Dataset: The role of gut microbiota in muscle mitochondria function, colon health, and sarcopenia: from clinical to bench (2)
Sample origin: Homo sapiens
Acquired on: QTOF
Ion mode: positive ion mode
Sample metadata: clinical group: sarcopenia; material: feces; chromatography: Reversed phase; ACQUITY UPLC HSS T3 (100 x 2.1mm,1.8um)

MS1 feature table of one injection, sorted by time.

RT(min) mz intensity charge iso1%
0.74 165.966 6.4e2 - -
0.74 114.893 5.7e2 - -
0.74 307.978 5.0e2 - -
0.74 112.896 8.3e2 - -
0.75 364.903 5.5e2 - -
0.77 457.900 5.0e2 - -
0.79 332.894 1.0e3 - -
0.79 474.905 8.4e2 - -
0.79 234.917 8.4e2 - -
0.79 424.061 5.4e2 - -
0.79 237.003 3.3e2 - -
0.80 184.073 1.5e3 - -
0.80 205.086 9.7e2 - -
0.80 268.231 9.3e2 - -
0.80 140.995 7.8e2 - -
0.80 125.000 6.7e2 - -
0.80 107.126 4.2e2 - -
0.81 301.152 1.6e3 - -
0.81 198.089 1.0e3 - -
0.81 265.111 5.2e2 - -
0.82 260.053 1.5e3 - -
0.82 138.092 1.4e3 - -
0.82 79.042 1.2e3 - -
0.82 116.107 1.0e3 - -
0.82 78.034 7.7e2 - -
0.82 237.160 7.2e2 - -
0.82 93.057 5.3e2 - -
0.82 80.050 4.4e2 - -
0.83 152.107 1.3e3 - -
0.83 277.212 1.2e3 - -
0.83 126.022 1.1e3 - -
0.83 196.133 8.5e2 - -
0.83 224.128 7.0e2 - -
0.83 103.040 6.5e2 - -
0.83 123.092 6.1e2 - -
0.83 167.117 5.2e2 - -
0.83 261.193 5.0e2 - -
0.83 117.055 4.6e2 - -
0.83 240.123 4.0e2 - -
0.83 122.072 3.6e2 - -
0.83 213.123 3.5e2 - -
0.84 124.039 1.4e3 - -
0.84 84.045 1.3e3 - -
0.84 189.123 1.1e3 - -
0.84 148.060 1.1e3 - -
0.84 81.045 1.0e3 - -
0.84 256.081 9.4e2 - -
0.84 140.071 9.0e2 - -
0.84 154.097 7.2e2 - -
0.84 130.050 6.5e2 - -
0.84 102.056 6.1e2 - -
0.84 176.128 5.2e2 - -
0.84 85.029 4.4e2 - -
0.84 83.050 3.4e2 - -
0.84 203.139 1.4e3 - -
0.84 152.071 1.4e3 - -
0.84 246.108 1.0e3 - -
0.84 100.076 8.6e2 - -
0.84 166.086 8.3e2 - -
0.84 227.139 8.2e2 - -
0.84 217.120 8.1e2 - -
0.84 241.155 7.8e2 - -
0.84 149.107 6.6e2 - -
0.84 137.107 5.7e2 - -
0.84 219.133 5.4e2 - -
0.84 210.113 4.5e2 - -
0.85 195.114 1.2e3 - -
0.85 168.113 9.0e2 - -
0.85 180.102 8.9e2 - -
0.85 154.086 8.8e2 - -
0.85 246.182 8.2e2 - -
0.85 439.120 7.2e2 - -
0.85 220.120 6.3e2 - -
0.85 296.083 5.9e2 - -
0.85 136.076 4.2e2 - -
0.86 363.068 1.1e3 - -
0.86 329.988 3.0e2 - -
0.87 203.087 1.5e3 - -
0.87 244.058 7.5e2 - -
0.88 112.112 8.5e2 - -
0.88 360.079 3.5e2 - -
0.89 117.022 1.1e3 - -
0.89 130.513 6.0e2 - -
0.89 323.989 3.1e2 - -
0.89 461.012 1.3e3 - -
0.89 122.002 1.2e3 - -
0.89 539.025 1.1e3 - -
0.89 476.989 9.7e2 - -
0.89 317.040 8.0e2 - -
0.89 226.009 7.3e2 - -
0.89 242.985 7.3e2 - -
0.89 307.015 7.2e2 - -
0.89 555.002 6.9e2 - -
0.89 227.007 6.5e2 - -
0.89 523.049 5.4e2 - -
0.89 75.982 5.1e2 - -
0.89 69.070 4.8e2 - -
0.89 558.991 4.7e2 - -
0.89 445.034 4.6e2 - -
0.89 543.015 3.5e2 - -
0.90 333.017 1.6e3 - -
0.90 416.979 1.5e3 - -
0.90 180.981 1.5e3 - -
0.90 322.989 1.3e3 - -
0.90 274.966 9.4e2 - -
0.90 101.999 4.4e2 - -
0.90 324.986 4.2e2 - -
0.90 418.976 3.8e2 - -
0.90 420.967 3.7e2 - -
0.90 404.992 3.5e2 - -
0.90 399.987 2.9e2 - -
0.91 158.165 1.2e3 - -
0.91 338.966 1.1e3 - -
0.91 51.477 9.4e2 - -
0.91 73.975 6.9e2 - -
0.91 102.969 6.4e2 - -
0.91 156.149 5.4e2 - -
0.91 127.123 4.4e2 - -
0.91 75.481 3.9e2 - -
0.91 50.973 3.8e2 - -
0.92 287.244 1.1e3 - -
0.92 278.953 4.6e2 - -
0.92 387.026 4.5e2 - -
0.92 262.982 3.8e2 - -
0.93 74.479 1.5e3 - -
0.93 91.504 5.8e2 - -
0.93 137.503 5.6e2 - -
0.93 292.996 4.4e2 - -
0.93 131.010 4.2e2 - -
0.94 78.035 1.4e3 - -
0.94 84.960 4.5e2 - -
0.94 83.493 1.5e3 - -
0.94 132.138 8.2e2 - -
0.94 93.058 6.8e2 - -
0.94 243.998 5.3e2 - -
0.94 196.956 4.2e2 - -
0.94 67.054 3.2e2 - -
0.94 119.001 3.1e2 - -
0.95 194.961 7.3e2 - -
0.95 214.981 6.6e2 - -
0.95 169.097 5.7e2 - -
0.95 91.481 5.6e2 - -
0.95 335.990 5.2e2 - -
0.95 367.953 4.7e2 - -
0.95 216.978 4.5e2 - -
0.95 308.974 3.8e2 - -
0.95 163.986 3.7e2 - -
0.95 393.986 3.0e2 - -
0.95 102.952 2.7e2 - -
0.96 246.181 1.6e3 - -
0.96 351.975 1.4e3 1 23
0.96 138.000 7.8e2 - -
0.96 219.134 7.5e2 - -
0.96 116.107 7.4e2 - -
0.96 159.150 7.0e2 - -
0.96 240.123 6.9e2 - -
0.96 230.959 5.3e2 - -
0.96 165.054 4.2e2 - -
0.97 216.207 1.0e3 - -
0.97 179.964 1.0e3 - -
0.97 100.076 7.6e2 - -
0.97 136.076 5.8e2 - -
0.97 148.060 4.4e2 - -
0.97 62.991 4.3e2 - -
0.97 87.044 4.3e2 - -
0.97 102.055 4.2e2 - -
0.97 133.032 3.3e2 - -
0.98 144.988 1.3e3 - -
0.98 195.160 1.3e3 - -
0.98 124.039 9.9e2 - -
0.98 165.103 7.7e2 - -
0.98 249.979 4.6e2 - -
0.98 409.964 3.7e2 - -
0.98 98.470 3.2e2 - -
0.99 434.224 1.2e3 - -
0.99 209.964 1.1e3 - -
0.99 150.951 7.2e2 - -
0.99 182.117 7.1e2 - -
0.99 247.129 5.3e2 - -
0.99 223.021 4.6e2 - -
0.99 153.102 4.3e2 - -
0.99 101.950 3.6e2 - -
0.99 148.971 3.4e2 - -
0.99 272.974 3.2e2 - -
0.99 98.497 8.3e2 - -
0.99 65.994 7.6e2 - -
0.99 125.071 6.1e2 - -
0.99 55.055 5.9e2 - -
0.99 135.092 5.8e2 - -
0.99 114.067 4.5e2 - -
0.99 62.019 4.5e2 - -
0.99 102.092 3.9e2 - -
0.99 134.920 3.8e2 - -
0.99 187.108 3.8e2 - -
0.99 149.944 2.7e2 - -
1.00 329.988 1.4e3 - -
1.00 61.012 1.2e3 - -
1.00 80.050 8.5e2 - -
1.00 270.976 8.3e2 - -
1.01 224.128 1.5e3 - -
